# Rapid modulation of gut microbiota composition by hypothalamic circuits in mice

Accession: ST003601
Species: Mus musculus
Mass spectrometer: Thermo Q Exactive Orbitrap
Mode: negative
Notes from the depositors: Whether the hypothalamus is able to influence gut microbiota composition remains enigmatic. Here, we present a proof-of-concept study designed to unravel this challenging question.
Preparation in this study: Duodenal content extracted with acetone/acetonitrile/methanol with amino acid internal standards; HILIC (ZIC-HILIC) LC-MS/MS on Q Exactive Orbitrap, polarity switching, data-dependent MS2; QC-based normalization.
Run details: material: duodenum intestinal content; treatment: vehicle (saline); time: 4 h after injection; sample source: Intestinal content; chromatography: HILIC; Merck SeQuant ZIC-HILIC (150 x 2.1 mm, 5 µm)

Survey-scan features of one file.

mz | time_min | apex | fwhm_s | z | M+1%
229.0855 | 29.92 | 3.2e4 | 67 | - | -
213.9116 | 29.92 | 2.4e4 | 42 | - | -
89.9705 | 29.92 | 2.4e4 | 35 | - | -
146.9613 | 29.98 | 4.8e4 | 58 | - | -
182.9657 | 29.98 | 2.5e4 | 26 | - | -
91.0182 | 30.03 | 4.4e4 | 109 | - | -
222.8964 | 30.03 | 3.1e4 | 32 | - | -
66.0098 | 30.08 | 3.9e5 | 32 | - | -
90.9932 | 30.08 | 5.0e4 | 29 | - | -
179.0575 | 30.08 | 3.1e4 | 129 | - | -
158.9924 | 30.08 | 2.5e4 | 29 | - | -
156.0064 | 30.14 | 9.0e4 | 134 | - | -
140.9875 | 30.14 | 8.5e4 | 139 | - | -
193.0877 | 30.14 | 2.5e4 | 45 | - | -
90.9809 | 30.19 | 1.5e5 | 23 | - | -
182.9223 | 30.19 | 6.8e4 | 157 | - | -
255.0098 | 30.19 | 5.0e4 | 154 | - | -
182.9688 | 30.19 | 3.1e4 | 26 | - | -
298.1566 | 30.19 | 2.9e4 | 48 | - | -
117.0207 | 30.30 | 8.2e5 | 321 | - | -
112.9910 | 30.30 | 6.8e4 | 84 | - | -
229.0132 | 30.30 | 5.5e4 | 135 | - | -
186.0427 | 30.30 | 4.0e4 | 100 | - | -
164.0001 | 30.30 | 2.8e4 | 90 | - | -
170.8562 | 30.30 | 2.5e4 | 48 | - | -
132.9931 | 30.35 | 8.5e5 | 237 | - | -
244.9858 | 30.35 | 4.0e4 | 103 | - | -
182.9829 | 30.41 | 5.1e5 | 32 | - | -
61.9877 | 30.41 | 1.9e5 | 10 | - | -
138.0321 | 30.41 | 1.2e5 | 125 | - | -
156.0063 | 30.41 | 1.1e5 | 19 | - | -
188.0572 | 30.41 | 3.9e4 | 135 | - | -
224.0416 | 30.41 | 3.3e4 | 77 | - | -
187.0623 | 30.41 | 3.2e4 | 90 | - | -
135.0520 | 30.41 | 2.8e4 | 39 | - | -
126.9818 | 30.41 | 2.4e4 | 100 | - | -
91.0014 | 30.51 | 6.1e5 | 26 | - | -
91.0275 | 30.51 | 1.7e5 | 19 | - | -
183.0574 | 30.51 | 6.2e4 | 39 | - | -
200.0323 | 30.51 | 3.5e4 | 119 | - | -
